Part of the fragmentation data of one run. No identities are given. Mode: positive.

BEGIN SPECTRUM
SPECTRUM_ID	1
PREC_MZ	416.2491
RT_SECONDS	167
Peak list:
86.097/999
116.071/430
120.084/406
161.090/869
175.116/365
187.114/365
189.086/771
197.132/382
215.143/414
231.093/439
243.138/430
271.171/398
407.240/788
407.730/447
END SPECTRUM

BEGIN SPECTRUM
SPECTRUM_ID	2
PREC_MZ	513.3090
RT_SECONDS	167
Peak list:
86.090/197
86.098/224
120.078/267
129.103/240
136.077/301
175.122/307
187.112/154
200.140/227
218.150/169
228.134/175
332.167/160
411.238/255
487.281/206
513.314/999
END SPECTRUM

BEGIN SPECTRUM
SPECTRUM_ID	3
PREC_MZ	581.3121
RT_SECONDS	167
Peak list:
86.098/137
157.094/123
167.083/159
173.093/144
215.138/739
225.123/147
243.135/575
286.176/149
326.168/206
379.199/141
510.290/175
563.284/453
564.286/223
581.315/999
END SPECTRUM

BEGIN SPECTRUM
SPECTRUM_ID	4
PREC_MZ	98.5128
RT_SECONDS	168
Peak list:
77.005/146
78.999/225
87.005/999
96.010/761
END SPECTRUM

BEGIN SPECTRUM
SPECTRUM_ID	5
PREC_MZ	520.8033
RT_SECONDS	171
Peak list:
86.099/176
127.089/180
136.076/91
155.081/175
169.132/114
171.081/74
256.089/82
330.162/84
413.158/101
413.209/144
443.758/91
517.786/105
518.609/94
520.803/999
END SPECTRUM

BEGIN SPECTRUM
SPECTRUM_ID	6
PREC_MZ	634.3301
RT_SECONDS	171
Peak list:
86.100/230
155.080/136
187.110/154
243.107/171
244.135/163
244.168/163
264.123/130
314.173/130
337.211/157
523.182/154
631.249/145
631.346/230
632.829/160
634.333/999
END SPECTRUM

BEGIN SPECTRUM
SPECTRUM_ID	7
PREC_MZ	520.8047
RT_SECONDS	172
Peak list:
86.098/322
120.080/226
136.075/188
155.081/472
187.141/226
225.095/201
229.124/171
444.488/171
469.728/188
498.490/330
507.497/330
512.514/247
515.608/230
520.800/999
END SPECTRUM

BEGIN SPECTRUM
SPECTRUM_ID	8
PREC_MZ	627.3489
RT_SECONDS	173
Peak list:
86.098/208
129.102/164
159.089/114
183.115/119
186.114/119
201.121/99
203.100/123
215.140/222
243.131/130
325.189/139
395.651/105
625.352/96
625.799/128
627.348/999
END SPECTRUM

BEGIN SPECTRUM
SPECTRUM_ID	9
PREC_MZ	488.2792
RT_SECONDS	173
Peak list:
84.079/122
86.096/194
120.079/322
132.102/168
136.077/216
159.092/117
176.072/120
183.148/262
199.152/117
199.180/125
299.171/128
398.235/128
486.776/148
488.279/999
END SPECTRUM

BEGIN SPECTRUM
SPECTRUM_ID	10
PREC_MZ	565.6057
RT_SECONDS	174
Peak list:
86.099/44
129.100/131
130.091/23
136.077/27
185.098/23
207.115/35
213.085/26
244.124/24
244.162/24
344.127/25
492.304/34
562.315/25
563.294/30
565.606/999
END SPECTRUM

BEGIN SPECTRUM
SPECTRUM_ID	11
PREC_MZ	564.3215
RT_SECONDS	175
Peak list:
84.083/149
86.098/97
120.078/119
129.103/308
147.115/103
213.087/103
242.112/137
248.163/122
492.291/333
561.298/101
561.622/158
562.266/107
562.297/98
564.324/999
END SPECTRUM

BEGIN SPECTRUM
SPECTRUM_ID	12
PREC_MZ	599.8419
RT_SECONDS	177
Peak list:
86.099/30
120.082/61
129.102/29
136.080/31
143.119/28
147.112/37
169.133/45
171.112/26
492.296/62
492.790/27
514.801/26
596.701/28
598.341/78
599.848/999
END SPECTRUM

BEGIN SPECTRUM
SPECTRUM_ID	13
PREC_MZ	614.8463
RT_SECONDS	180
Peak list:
86.098/360
120.080/192
213.124/209
242.183/167
252.133/259
309.188/238
329.228/163
425.766/159
547.264/196
566.286/163
611.852/234
612.302/263
612.753/180
614.847/999
END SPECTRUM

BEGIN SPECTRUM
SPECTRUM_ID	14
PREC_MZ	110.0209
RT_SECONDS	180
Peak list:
81.032/89
87.006/739
88.006/96
90.937/55
96.011/999
97.010/113
98.016/168
99.016/246
99.950/75
107.017/86
END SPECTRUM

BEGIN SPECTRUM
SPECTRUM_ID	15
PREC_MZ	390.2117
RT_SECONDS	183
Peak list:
110.070/268
120.082/378
131.078/338
143.120/268
159.100/219
191.119/219
205.095/239
212.099/229
232.145/219
322.829/214
343.102/253
349.154/219
388.215/308
390.209/999
END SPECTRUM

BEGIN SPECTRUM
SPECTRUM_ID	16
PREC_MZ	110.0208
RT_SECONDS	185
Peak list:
87.005/999
87.023/226
88.009/354
95.020/314
96.010/500
END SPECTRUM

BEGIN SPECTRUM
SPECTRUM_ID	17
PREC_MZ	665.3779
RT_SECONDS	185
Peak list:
129.103/157
195.076/115
201.127/160
215.140/167
229.117/115
551.275/99
603.299/105
662.323/262
662.388/102
662.767/101
663.026/316
663.359/208
663.698/174
665.376/999
END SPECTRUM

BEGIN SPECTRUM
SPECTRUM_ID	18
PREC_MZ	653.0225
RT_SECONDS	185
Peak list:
86.097/365
120.080/351
129.103/259
171.112/432
201.121/399
244.163/279
303.123/269
539.791/274
595.983/312
596.327/264
597.001/288
650.845/312
651.337/451
653.021/999
END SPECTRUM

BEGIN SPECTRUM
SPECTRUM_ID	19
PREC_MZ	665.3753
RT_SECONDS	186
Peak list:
129.103/278
201.124/455
219.133/240
229.123/421
387.181/190
479.226/211
486.273/240
606.354/198
645.714/194
657.363/232
662.330/295
663.301/253
663.357/392
665.373/999
END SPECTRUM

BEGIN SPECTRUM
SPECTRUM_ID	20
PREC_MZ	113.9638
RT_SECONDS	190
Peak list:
90.948/343
100.017/90
108.957/52
113.964/999
END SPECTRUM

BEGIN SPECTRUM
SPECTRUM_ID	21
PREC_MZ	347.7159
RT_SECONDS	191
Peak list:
86.098/999
87.098/108
120.082/111
132.102/685
178.132/194
203.136/180
223.152/431
233.137/111
247.147/106
251.148/548
252.150/108
282.148/103
344.168/117
346.105/106
END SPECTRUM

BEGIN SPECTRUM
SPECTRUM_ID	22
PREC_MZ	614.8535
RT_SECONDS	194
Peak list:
86.098/123
129.100/265
155.085/162
201.123/233
215.140/128
221.113/128
229.095/121
229.119/189
242.185/123
385.187/123
387.189/121
556.313/135
556.822/139
614.853/999
END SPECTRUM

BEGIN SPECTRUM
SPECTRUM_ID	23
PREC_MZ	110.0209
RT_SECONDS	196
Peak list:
86.006/263
87.005/999
98.011/227
99.012/627
END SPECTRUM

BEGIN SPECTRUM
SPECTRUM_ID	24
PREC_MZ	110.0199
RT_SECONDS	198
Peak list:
77.999/104
84.018/175
87.005/999
90.008/147
96.009/480
99.014/480
99.948/180
106.016/207
110.023/164
END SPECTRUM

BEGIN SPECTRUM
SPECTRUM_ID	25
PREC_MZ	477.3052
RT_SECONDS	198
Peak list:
86.098/897
127.086/123
155.084/77
199.180/541
200.184/103
215.139/63
227.175/881
228.181/119
284.124/291
340.260/396
364.219/226
364.722/123
397.202/71
477.308/999
END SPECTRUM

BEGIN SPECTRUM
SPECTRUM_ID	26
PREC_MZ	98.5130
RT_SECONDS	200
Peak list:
87.006/999
95.032/220
96.011/804
END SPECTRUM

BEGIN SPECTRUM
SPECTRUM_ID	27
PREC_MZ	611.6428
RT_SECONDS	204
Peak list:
104.060/229
110.072/215
120.080/389
155.081/238
159.090/229
173.129/953
193.103/215
197.127/252
367.209/224
447.202/302
582.974/270
604.334/229
605.643/270
611.646/999
END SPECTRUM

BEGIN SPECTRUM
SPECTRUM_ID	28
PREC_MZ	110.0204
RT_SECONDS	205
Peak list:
78.002/197
82.995/114
87.006/999
90.009/144
96.010/371
99.002/138
99.017/180
END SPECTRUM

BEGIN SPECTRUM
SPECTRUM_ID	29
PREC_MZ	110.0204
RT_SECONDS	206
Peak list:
87.004/741
88.006/160
96.009/999
99.951/108
105.017/150
END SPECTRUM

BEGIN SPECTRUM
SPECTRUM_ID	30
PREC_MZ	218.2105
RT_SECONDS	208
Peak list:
113.965/83
133.934/109
154.986/80
159.019/90
177.004/90
183.022/98
183.096/123
191.993/90
194.035/109
195.016/80
200.201/94
201.016/167
210.019/80
218.213/999
END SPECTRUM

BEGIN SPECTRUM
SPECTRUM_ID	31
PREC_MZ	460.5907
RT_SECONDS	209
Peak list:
86.097/241
120.082/999
159.111/475
187.107/488
207.108/433
209.129/259
244.135/283
299.071/277
303.159/283
382.228/253
390.203/373
414.226/445
414.692/247
458.007/271
END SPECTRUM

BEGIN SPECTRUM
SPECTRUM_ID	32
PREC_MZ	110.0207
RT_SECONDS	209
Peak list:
87.006/999
96.010/788
99.018/258
END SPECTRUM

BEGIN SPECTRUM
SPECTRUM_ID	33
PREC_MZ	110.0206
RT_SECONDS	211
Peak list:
77.998/117
87.005/999
88.007/109
96.009/790
97.012/192
98.016/113
99.017/372
99.947/105
110.020/138
END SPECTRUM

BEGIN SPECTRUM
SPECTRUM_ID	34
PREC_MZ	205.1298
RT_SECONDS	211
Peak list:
131.003/94
144.061/82
144.991/80
149.012/91
157.015/94
160.010/74
163.074/68
169.010/77
180.979/88
181.988/82
183.025/94
185.803/91
188.089/82
205.133/999
END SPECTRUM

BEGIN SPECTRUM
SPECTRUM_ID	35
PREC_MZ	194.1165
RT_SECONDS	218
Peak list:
76.973/115
116.925/115
116.992/106
131.000/106
133.081/106
134.012/102
135.042/311
138.003/119
151.966/135
154.964/94
160.957/106
164.082/131
180.909/119
194.116/999
END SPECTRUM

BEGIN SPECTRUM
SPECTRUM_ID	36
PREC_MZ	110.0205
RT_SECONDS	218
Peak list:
78.000/369
79.003/434
86.009/369
87.005/999
88.014/141
90.949/282
95.923/261
96.008/326
96.089/130
98.952/217
99.014/348
100.118/261
107.903/152
110.022/261
END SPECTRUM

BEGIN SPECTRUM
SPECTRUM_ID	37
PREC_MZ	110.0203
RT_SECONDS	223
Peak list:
78.003/124
87.006/291
95.021/205
95.978/105
96.011/999
98.010/148
100.945/105
END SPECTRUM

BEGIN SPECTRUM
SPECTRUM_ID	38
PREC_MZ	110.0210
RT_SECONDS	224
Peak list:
78.001/477
87.005/999
96.011/279
97.988/180
98.018/225
98.977/243
100.009/315
105.016/342
END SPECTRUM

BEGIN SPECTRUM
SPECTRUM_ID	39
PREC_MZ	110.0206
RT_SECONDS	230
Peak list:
87.005/999
95.994/159
97.011/106
99.014/261
99.948/97
END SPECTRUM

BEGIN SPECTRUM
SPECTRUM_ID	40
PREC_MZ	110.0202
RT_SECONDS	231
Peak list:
78.000/741
86.892/123
87.005/999
94.985/404
96.010/932
99.013/629
99.869/123
END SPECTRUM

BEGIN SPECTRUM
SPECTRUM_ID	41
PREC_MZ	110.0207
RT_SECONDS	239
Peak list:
78.000/157
87.005/999
96.008/645
97.004/215
98.979/151
99.014/325
100.030/168
105.016/226
108.018/174
END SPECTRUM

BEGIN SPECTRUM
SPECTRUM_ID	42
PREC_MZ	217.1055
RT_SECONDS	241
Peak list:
111.118/172
116.984/75
117.066/115
135.949/181
170.995/71
175.126/164
176.999/119
182.120/106
192.969/102
194.834/53
194.940/93
199.034/102
202.141/119
217.105/999
END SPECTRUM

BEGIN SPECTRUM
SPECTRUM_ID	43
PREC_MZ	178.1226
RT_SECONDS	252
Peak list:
120.056/212
128.942/101
131.005/91
131.063/86
133.004/101
135.026/106
149.012/131
151.012/86
159.940/55
168.049/126
178.120/999
END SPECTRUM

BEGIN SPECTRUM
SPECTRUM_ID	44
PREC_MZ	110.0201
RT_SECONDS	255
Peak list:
75.010/274
77.999/177
79.020/218
87.005/999
96.011/886
99.012/701
END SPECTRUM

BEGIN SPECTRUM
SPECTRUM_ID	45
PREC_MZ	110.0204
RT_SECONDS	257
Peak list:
77.998/231
87.006/999
97.012/462
98.018/194
98.987/134
99.009/253
105.016/239
END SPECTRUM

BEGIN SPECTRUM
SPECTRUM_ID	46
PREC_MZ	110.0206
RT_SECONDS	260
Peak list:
77.999/599
87.004/623
88.004/270
96.011/999
98.012/400
99.015/681
99.947/317
END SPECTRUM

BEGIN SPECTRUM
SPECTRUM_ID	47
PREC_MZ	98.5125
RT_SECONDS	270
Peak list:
77.998/813
95.036/999
97.009/604
END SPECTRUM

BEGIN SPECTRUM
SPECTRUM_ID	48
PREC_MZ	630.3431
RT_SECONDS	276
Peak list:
86.097/354
136.078/179
185.163/195
199.141/160
213.125/147
213.158/303
235.103/220
325.145/192
444.254/255
444.755/284
500.881/153
501.254/192
628.341/262
630.347/999
END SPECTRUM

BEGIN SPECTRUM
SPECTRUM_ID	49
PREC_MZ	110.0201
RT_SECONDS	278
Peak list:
77.999/167
87.005/999
95.017/234
96.009/754
99.014/675
END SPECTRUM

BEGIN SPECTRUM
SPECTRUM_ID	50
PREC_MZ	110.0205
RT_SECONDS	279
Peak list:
87.006/999
92.050/171
96.012/376
98.975/137
99.013/595
103.994/246
105.017/185
END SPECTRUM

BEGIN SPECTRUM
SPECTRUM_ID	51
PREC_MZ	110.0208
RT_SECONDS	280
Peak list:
78.001/828
87.004/999
88.010/238
90.006/228
95.016/314
95.998/181
96.012/723
97.011/314
98.012/143
99.952/200
END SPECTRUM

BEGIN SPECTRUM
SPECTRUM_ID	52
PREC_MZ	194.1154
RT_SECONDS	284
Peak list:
109.987/74
118.954/65
131.002/65
135.048/68
149.011/136
153.112/40
153.978/62
164.983/71
165.030/45
166.979/65
167.024/68
169.948/102
191.080/59
194.118/999
END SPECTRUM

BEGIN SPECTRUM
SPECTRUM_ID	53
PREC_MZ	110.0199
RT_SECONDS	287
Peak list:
86.007/438
87.003/999
89.040/233
96.006/561
97.994/315
99.013/862
106.011/424
107.020/383
END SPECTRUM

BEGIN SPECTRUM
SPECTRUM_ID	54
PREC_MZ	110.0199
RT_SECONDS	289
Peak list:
87.007/999
96.010/365
98.022/154
99.018/163
END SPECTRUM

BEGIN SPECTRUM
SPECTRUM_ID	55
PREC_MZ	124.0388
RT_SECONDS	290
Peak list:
80.048/29
97.027/49
109.027/41
113.965/151
124.037/999
END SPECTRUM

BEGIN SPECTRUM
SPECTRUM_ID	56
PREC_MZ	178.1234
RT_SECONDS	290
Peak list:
114.024/60
116.988/72
119.049/184
120.052/92
149.009/60
155.033/66
167.022/95
178.120/999
END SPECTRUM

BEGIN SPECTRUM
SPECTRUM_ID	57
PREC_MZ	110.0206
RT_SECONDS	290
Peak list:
78.000/155
87.005/999
89.028/182
96.008/270
98.918/232
END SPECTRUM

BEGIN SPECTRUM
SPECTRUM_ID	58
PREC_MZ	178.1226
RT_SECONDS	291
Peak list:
84.082/54
111.083/94
116.989/91
118.923/57
119.048/139
130.086/54
131.005/66
136.990/69
143.968/60
149.012/217
178.121/999
END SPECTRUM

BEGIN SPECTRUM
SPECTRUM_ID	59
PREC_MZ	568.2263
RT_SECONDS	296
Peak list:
355.260/78
393.208/134
411.220/484
412.224/155
429.228/227
430.236/73
447.239/174
491.177/93
509.192/93
527.202/732
528.201/191
529.198/73
545.206/999
546.208/186
END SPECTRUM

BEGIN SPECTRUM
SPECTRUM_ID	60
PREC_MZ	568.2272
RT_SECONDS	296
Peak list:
86.099/145
393.212/160
394.211/166
411.228/471
412.219/138
429.227/214
447.244/374
509.189/128
527.117/130
527.197/999
528.202/186
545.208/986
546.214/300
565.331/132
END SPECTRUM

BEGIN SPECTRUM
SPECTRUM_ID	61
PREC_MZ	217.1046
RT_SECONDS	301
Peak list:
144.040/127
150.962/79
159.006/87
170.834/139
170.988/127
177.020/79
192.975/91
193.139/278
206.129/95
217.104/999
END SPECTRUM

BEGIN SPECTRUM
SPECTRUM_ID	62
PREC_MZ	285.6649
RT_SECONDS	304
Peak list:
180.101/95
197.108/106
206.116/177
215.117/332
224.126/549
233.129/435
242.134/805
243.142/92
245.136/145
251.104/95
251.142/999
260.147/710
263.150/335
272.154/679
END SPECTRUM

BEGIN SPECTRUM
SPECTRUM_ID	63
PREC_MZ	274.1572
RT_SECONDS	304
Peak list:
74.975/195
113.963/263
154.991/205
177.125/185
196.090/297
214.074/205
214.098/224
224.124/999
226.120/268
233.129/721
242.131/224
251.139/487
254.146/273
260.150/312
END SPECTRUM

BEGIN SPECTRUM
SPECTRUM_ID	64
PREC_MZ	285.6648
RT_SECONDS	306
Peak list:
143.055/146
178.091/159
197.112/170
206.114/337
215.119/647
215.181/128
224.125/999
233.130/502
242.135/582
243.139/287
251.140/473
254.143/178
260.144/549
272.154/536
END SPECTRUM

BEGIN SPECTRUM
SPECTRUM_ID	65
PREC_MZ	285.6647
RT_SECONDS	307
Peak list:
181.103/173
185.084/156
197.108/165
206.116/204
215.116/497
224.126/599
233.130/999
242.132/284
251.140/372
254.147/199
260.144/340
263.150/301
271.122/238
272.156/423
END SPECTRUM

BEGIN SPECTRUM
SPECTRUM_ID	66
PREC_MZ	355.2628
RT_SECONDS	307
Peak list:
117.071/192
133.104/209
147.118/205
157.099/231
159.119/192
160.125/179
171.116/201
179.108/179
185.134/270
213.165/214
227.178/196
319.242/240
338.251/179
355.259/999
END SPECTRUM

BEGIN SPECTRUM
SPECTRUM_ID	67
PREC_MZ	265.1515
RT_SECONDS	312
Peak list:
131.097/162
159.043/154
160.080/162
184.180/208
203.103/154
223.115/579
224.119/262
232.123/450
233.120/204
241.128/999
242.111/175
245.140/216
250.130/479
259.148/212
END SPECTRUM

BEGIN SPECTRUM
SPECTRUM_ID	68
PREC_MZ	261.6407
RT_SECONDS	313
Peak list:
149.130/109
170.107/101
187.160/144
191.092/129
199.069/105
203.078/121
214.110/113
217.079/109
223.087/207
223.118/328
232.121/769
241.128/999
244.018/140
250.135/398
END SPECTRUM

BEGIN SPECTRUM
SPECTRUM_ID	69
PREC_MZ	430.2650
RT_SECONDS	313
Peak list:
125.098/59
209.129/66
213.944/61
267.165/57
294.120/50
311.203/46
342.240/63
353.219/74
355.257/144
357.243/70
371.258/142
387.233/63
409.744/59
430.261/999
END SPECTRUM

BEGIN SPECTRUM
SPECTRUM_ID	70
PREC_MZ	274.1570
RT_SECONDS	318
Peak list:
131.085/412
133.100/450
161.073/500
171.012/437
209.839/599
215.117/999
223.099/524
232.116/812
233.135/437
242.134/412
255.121/425
262.716/425
263.149/924
264.146/450
END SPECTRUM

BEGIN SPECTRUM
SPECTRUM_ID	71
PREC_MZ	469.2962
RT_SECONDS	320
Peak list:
355.265/204
411.220/147
429.229/290
430.231/126
431.274/154
437.273/821
437.779/448
446.280/939
446.783/522
447.242/999
448.246/212
448.782/216
457.787/237
458.288/124
END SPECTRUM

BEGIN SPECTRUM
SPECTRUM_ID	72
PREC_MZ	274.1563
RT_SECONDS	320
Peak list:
195.137/246
196.142/290
214.098/459
224.127/999
227.128/179
233.128/299
235.119/217
236.135/208
242.758/188
254.143/280
256.162/198
263.149/343
264.160/251
272.154/517
END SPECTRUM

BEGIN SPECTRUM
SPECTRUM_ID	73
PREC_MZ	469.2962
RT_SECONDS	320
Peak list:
355.261/242
429.231/362
431.273/210
437.277/758
437.775/344
446.278/999
446.784/642
447.241/908
447.285/350
448.248/218
448.779/210
449.288/224
457.782/177
465.247/181
END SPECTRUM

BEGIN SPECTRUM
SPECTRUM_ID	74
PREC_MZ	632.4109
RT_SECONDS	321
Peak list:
121.085/104
130.066/164
145.102/95
183.106/101
303.698/126
447.250/370
465.270/120
483.264/107
483.802/101
573.048/98
581.292/120
625.315/101
630.126/130
632.416/999
END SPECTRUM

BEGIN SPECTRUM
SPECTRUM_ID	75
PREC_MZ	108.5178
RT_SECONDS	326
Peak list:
78.000/333
86.034/692
87.008/999
96.008/359
END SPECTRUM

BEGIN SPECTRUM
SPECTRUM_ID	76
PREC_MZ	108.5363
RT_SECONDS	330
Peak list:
77.999/361
87.004/999
97.949/313
105.013/349
END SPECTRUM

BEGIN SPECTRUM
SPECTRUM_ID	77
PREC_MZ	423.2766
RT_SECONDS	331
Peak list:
131.083/233
145.100/105
147.082/92
185.131/103
209.128/138
231.137/121
303.194/99
330.265/105
341.242/195
351.239/217
387.252/213
405.262/999
406.266/209
423.272/509
END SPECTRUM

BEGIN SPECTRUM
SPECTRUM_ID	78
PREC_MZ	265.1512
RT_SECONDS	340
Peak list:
81.071/207
160.066/158
169.074/141
170.078/119
206.113/212
215.115/224
224.127/889
225.129/180
233.130/999
234.127/175
242.135/960
253.107/134
254.144/521
263.149/132
END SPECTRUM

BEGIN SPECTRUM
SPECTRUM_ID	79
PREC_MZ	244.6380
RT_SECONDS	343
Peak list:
91.057/60
131.008/88
144.094/98
175.069/86
178.095/81
178.977/96
211.961/74
214.044/67
214.100/72
215.117/299
224.126/155
231.087/69
233.132/559
242.136/999
END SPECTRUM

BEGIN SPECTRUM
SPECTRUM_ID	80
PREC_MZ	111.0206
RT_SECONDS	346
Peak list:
87.006/999
88.006/188
96.010/662
99.015/862
105.014/200
109.018/194
END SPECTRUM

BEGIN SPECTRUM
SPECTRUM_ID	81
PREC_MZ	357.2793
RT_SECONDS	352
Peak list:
123.114/255
147.116/251
161.129/181
175.114/206
175.151/160
181.119/156
215.179/148
225.156/185
247.171/173
275.190/152
327.141/152
339.279/218
355.249/185
357.281/999
END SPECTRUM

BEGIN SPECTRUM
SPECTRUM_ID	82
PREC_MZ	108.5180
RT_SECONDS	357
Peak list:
87.005/320
96.017/92
97.513/173
98.512/999
END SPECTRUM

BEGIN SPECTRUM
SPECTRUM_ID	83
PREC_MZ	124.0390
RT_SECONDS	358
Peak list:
115.957/68
124.040/999
END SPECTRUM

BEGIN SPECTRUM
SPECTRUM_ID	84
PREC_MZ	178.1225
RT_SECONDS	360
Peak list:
88.952/41
90.978/47
97.984/41
104.054/65
119.047/92
131.003/56
137.917/38
149.011/120
155.026/70
160.992/45
163.133/38
167.019/54
178.120/999
END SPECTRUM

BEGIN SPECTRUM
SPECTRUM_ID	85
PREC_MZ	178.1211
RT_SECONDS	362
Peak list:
119.049/198
131.016/100
133.029/106
133.104/69
149.011/118
150.018/60
167.021/57
171.063/43
178.122/999
END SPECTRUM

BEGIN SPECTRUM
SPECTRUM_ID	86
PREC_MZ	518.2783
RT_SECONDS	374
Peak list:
373.277/143
395.226/380
413.236/828
414.237/193
429.211/128
431.247/579
432.239/125
447.238/165
449.257/454
467.269/566
489.504/187
495.260/999
496.269/361
507.490/156
END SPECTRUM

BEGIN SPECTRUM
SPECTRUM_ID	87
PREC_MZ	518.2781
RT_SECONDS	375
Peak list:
341.167/99
395.225/251
411.229/123
413.236/599
414.238/143
429.527/108
431.248/312
432.247/169
449.257/412
467.265/885
495.260/999
496.261/374
497.265/111
499.276/155
END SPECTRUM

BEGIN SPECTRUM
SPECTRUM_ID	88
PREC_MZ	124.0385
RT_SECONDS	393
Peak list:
112.029/45
124.037/999
END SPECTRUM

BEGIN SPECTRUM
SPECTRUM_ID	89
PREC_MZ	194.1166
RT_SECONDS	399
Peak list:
111.045/69
111.082/63
135.045/607
136.962/72
153.076/78
156.966/48
161.960/103
194.119/999
END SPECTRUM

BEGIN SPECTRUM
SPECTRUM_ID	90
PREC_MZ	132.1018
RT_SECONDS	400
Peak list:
86.097/999
87.103/86
90.904/160
91.903/93
113.961/109
114.052/90
116.986/51
132.100/711
END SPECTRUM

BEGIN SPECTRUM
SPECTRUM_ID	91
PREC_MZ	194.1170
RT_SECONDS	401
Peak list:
116.949/72
135.050/181
137.032/82
149.012/75
152.972/82
169.003/62
169.049/79
170.064/72
171.002/89
174.085/106
177.109/58
184.988/82
185.026/82
194.115/999
END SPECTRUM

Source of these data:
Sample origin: Mus musculus
Mass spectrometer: maXis
Preparation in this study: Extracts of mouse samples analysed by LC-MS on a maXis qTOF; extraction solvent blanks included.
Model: MUP-uPA
Genotype: wild type
Dataset: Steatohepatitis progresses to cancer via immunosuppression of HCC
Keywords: HCC, NAFLD, NASH
Accession: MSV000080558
